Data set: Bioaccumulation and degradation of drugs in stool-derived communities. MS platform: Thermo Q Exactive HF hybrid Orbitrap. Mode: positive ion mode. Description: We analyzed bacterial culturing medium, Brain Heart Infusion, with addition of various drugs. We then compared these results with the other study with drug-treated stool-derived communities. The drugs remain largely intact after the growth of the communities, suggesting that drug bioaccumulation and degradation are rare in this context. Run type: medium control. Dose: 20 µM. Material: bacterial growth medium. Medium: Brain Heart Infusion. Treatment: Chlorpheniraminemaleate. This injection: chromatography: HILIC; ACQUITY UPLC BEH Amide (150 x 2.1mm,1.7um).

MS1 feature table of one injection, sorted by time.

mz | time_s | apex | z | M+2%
712.415 | 136 | 4.6e5 | - | -
260.143 | 136 | 3.0e6 | 1 | -
84.081 | 136 | 2.6e6 | - | -
182.985 | 136 | 1.3e6 | - | -
114.893 | 136 | 7.6e5 | - | -
601.335 | 136 | 7.1e5 | - | -
189.113 | 136 | 6.3e5 | - | -
359.229 | 136 | 5.6e5 | - | -
112.896 | 137 | 2.9e6 | - | -
477.238 | 137 | 1.2e6 | - | -
269.126 | 137 | 9.7e5 | - | -
96.312 | 137 | 6.5e5 | - | -
210.129 | 137 | 3.8e6 | - | -
146.060 | 137 | 3.1e6 | - | -
499.199 | 137 | 3.1e6 | - | -
159.092 | 137 | 2.2e6 | - | -
553.335 | 137 | 2.0e6 | 1 | -
121.078 | 137 | 1.5e6 | - | -
132.081 | 137 | 1.5e6 | - | -
206.095 | 137 | 1.2e6 | - | -
409.187 | 137 | 1.2e6 | - | -
215.139 | 137 | 1.0e6 | - | -
77.039 | 137 | 9.6e5 | - | -
96.310 | 137 | 9.4e5 | - | -
537.155 | 137 | 8.1e5 | - | -
515.194 | 137 | 6.5e5 | - | -
105.799 | 137 | 5.2e5 | - | -
104.063 | 137 | 5.0e5 | - | -
91.055 | 138 | 3.4e6 | - | -
144.081 | 138 | 2.8e6 | - | -
664.191 | 138 | 2.4e6 | 1 | -
207.113 | 138 | 1.2e6 | - | -
190.086 | 138 | 1.2e6 | - | -
192.096 | 138 | 1.2e6 | - | -
315.931 | 138 | 1.1e6 | - | -
354.941 | 138 | 8.7e5 | - | -
93.070 | 138 | 7.3e5 | - | -
317.928 | 138 | 5.6e5 | - | -
119.073 | 138 | 5.2e5 | - | -
282.049 | 138 | 2.9e6 | - | -
528.995 | 138 | 2.2e6 | - | -
145.108 | 138 | 1.9e6 | - | -
244.093 | 138 | 1.4e6 | - | -
648.068 | 138 | 1.4e6 | - | -
240.145 | 138 | 1.1e6 | - | -
545.118 | 138 | 1.1e6 | - | -
353.137 | 138 | 1.0e6 | - | -
166.687 | 138 | 9.4e5 | - | -
607.169 | 138 | 8.2e5 | - | -
60.499 | 138 | 7.3e5 | - | -
60.500 | 138 | 6.0e5 | - | -
629.246 | 138 | 5.8e5 | - | -
211.144 | 138 | 4.5e5 | - | -
121.065 | 138 | 4.3e5 | - | -
409.921 | 138 | 3.3e6 | - | -
206.886 | 138 | 2.6e6 | - | -
130.065 | 138 | 1.9e6 | - | -
124.923 | 138 | 1.8e6 | - | -
591.290 | 138 | 1.6e6 | - | -
437.216 | 138 | 1.6e6 | - | -
117.102 | 138 | 1.4e6 | - | -
201.089 | 138 | 1.3e6 | - | -
112.051 | 138 | 1.2e6 | - | -
327.957 | 138 | 1.1e6 | - | -
602.366 | 138 | 1.1e6 | - | -
146.165 | 138 | 9.4e5 | - | -
411.919 | 138 | 8.2e5 | - | -
394.208 | 138 | 8.2e5 | - | -
399.892 | 138 | 5.7e5 | - | -
131.118 | 139 | 4.3e6 | - | -
290.847 | 139 | 4.2e6 | - | -
302.150 | 139 | 1.4e6 | - | -
404.135 | 139 | 1.4e6 | - | -
331.116 | 139 | 1.2e6 | - | -
208.884 | 139 | 8.4e5 | - | -
378.119 | 139 | 5.6e5 | - | -
433.245 | 139 | 2.3e6 | 1 | -
293.973 | 139 | 2.0e6 | - | -
399.260 | 139 | 1.8e6 | - | -
252.046 | 139 | 1.8e6 | - | -
471.200 | 139 | 1.6e6 | - | -
465.175 | 139 | 1.5e6 | - | -
292.845 | 139 | 1.1e6 | - | -
544.986 | 139 | 1.0e6 | - | -
442.266 | 139 | 5.0e5 | - | -
427.219 | 139 | 2.5e6 | - | -
461.026 | 139 | 1.7e6 | - | -
459.898 | 139 | 1.6e6 | - | -
345.184 | 139 | 1.5e6 | - | -
301.095 | 139 | 1.3e6 | - | -
377.935 | 139 | 1.3e6 | - | -
403.149 | 139 | 1.1e6 | - | -
249.127 | 139 | 9.3e5 | - | -
488.096 | 139 | 7.1e5 | - | -
75.032 | 139 | 6.8e5 | - | -
265.112 | 140 | 4.5e6 | - | -
173.129 | 140 | 3.2e6 | - | -
132.529 | 140 | 2.4e6 | - | -
131.677 | 140 | 2.3e6 | - | -
524.308 | 140 | 2.3e6 | 1 | -
441.235 | 140 | 5.4e5 | - | -
209.128 | 140 | 3.2e6 | - | -
242.161 | 140 | 1.9e6 | - | -
195.161 | 140 | 1.5e6 | - | -
264.111 | 140 | 1.1e6 | - | -
548.308 | 140 | 8.2e5 | - | -
687.382 | 140 | 5.6e5 | - | -
295.165 | 141 | 2.6e6 | - | -
305.066 | 141 | 1.5e6 | - | -
431.232 | 141 | 1.4e6 | - | -
391.208 | 141 | 9.7e5 | - | -
469.188 | 141 | 9.1e5 | - | -
227.152 | 141 | 9.1e5 | - | -
526.816 | 141 | 6.9e5 | - | -
150.058 | 141 | 6.5e5 | - | -
196.097 | 141 | 2.0e6 | - | -
300.042 | 141 | 1.5e6 | - | -
332.218 | 141 | 1.4e6 | - | -
618.259 | 141 | 1.3e6 | 1 | -
171.113 | 141 | 6.6e5 | - | -
330.166 | 142 | 4.2e6 | 1 | -
203.223 | 142 | 3.6e6 | - | -
360.192 | 142 | 1.5e6 | - | -
230.152 | 142 | 1.3e6 | - | -
227.139 | 142 | 1.1e6 | - | -
292.166 | 142 | 1.0e6 | - | -
384.189 | 142 | 9.4e5 | - | -
569.771 | 142 | 9.1e5 | - | -
359.229 | 142 | 8.9e5 | - | -
607.382 | 142 | 8.1e5 | - | -
70.066 | 142 | 8.0e5 | - | -
286.140 | 142 | 7.8e5 | - | -
333.121 | 142 | 6.8e5 | - | -
235.119 | 142 | 5.2e5 | - | -
340.163 | 142 | 4.5e6 | 1 | -
588.350 | 142 | 1.8e6 | - | -
631.345 | 142 | 1.7e6 | - | -
160.097 | 142 | 1.7e6 | - | -
233.044 | 142 | 1.6e6 | - | -
550.793 | 142 | 1.6e6 | 2 | -
239.114 | 142 | 1.4e6 | - | -
370.174 | 142 | 1.2e6 | - | -
765.487 | 142 | 9.1e5 | - | -
562.290 | 142 | 8.3e5 | - | -
397.185 | 142 | 7.6e5 | - | -
144.102 | 142 | 3.6e6 | - | -
182.081 | 142 | 3.2e6 | - | -
360.132 | 142 | 2.8e6 | - | -
461.261 | 142 | 2.0e6 | - | -
356.158 | 142 | 1.5e6 | - | -
711.361 | 142 | 1.3e6 | 2 | -
270.156 | 142 | 1.2e6 | - | -
479.298 | 142 | 1.1e6 | - | -
366.202 | 142 | 9.5e5 | - | -
260.053 | 142 | 8.9e5 | - | -
404.158 | 142 | 5.5e5 | - | -
320.164 | 143 | 3.7e6 | - | -
212.139 | 143 | 2.8e6 | - | -
318.202 | 143 | 2.3e6 | - | -
617.330 | 143 | 2.2e6 | - | -
87.094 | 143 | 1.9e6 | - | -
839.449 | 143 | 1.9e6 | - | -
368.122 | 143 | 1.7e6 | - | -
242.114 | 143 | 8.1e5 | - | -
102.092 | 143 | 6.7e5 | - | -
239.139 | 143 | 5.1e5 | - | -
329.182 | 143 | 4.4e6 | - | -
313.127 | 143 | 4.0e6 | - | -
275.171 | 143 | 4.0e6 | - | -
553.298 | 143 | 3.0e6 | 1 | -
821.441 | 143 | 2.5e6 | - | -
346.234 | 143 | 2.1e6 | - | -
591.253 | 143 | 1.5e6 | - | -
859.395 | 143 | 1.4e6 | - | -
547.298 | 143 | 1.3e6 | - | -
326.207 | 143 | 3.1e6 | - | -
118.449 | 144 | 1.5e6 | - | -
187.108 | 144 | 8.3e5 | - | -
462.304 | 144 | 4.3e6 | - | -
257.147 | 144 | 3.4e6 | - | -
140.068 | 144 | 2.3e6 | - | -
236.162 | 144 | 1.8e6 | - | -
198.124 | 144 | 1.1e6 | - | -
443.287 | 145 | 3.2e6 | - | -
405.270 | 145 | 1.5e6 | - | -
117.725 | 145 | 1.2e6 | - | -
70.066 | 145 | 3.2e6 | - | -
62.061 | 145 | 4.1e6 | - | -
635.340 | 145 | 4.0e6 | 1 | -
326.148 | 145 | 3.8e6 | - | -
181.097 | 145 | 2.5e6 | - | -
300.192 | 145 | 1.9e6 | - | -
614.306 | 145 | 1.5e6 | - | -
527.319 | 145 | 1.4e6 | - | -
97.076 | 145 | 1.4e6 | - | -
255.110 | 145 | 6.5e5 | - | -
600.246 | 146 | 2.2e6 | - | -
510.328 | 146 | 1.7e6 | - | -
673.296 | 146 | 1.6e6 | - | -
876.401 | 146 | 1.3e6 | - | -
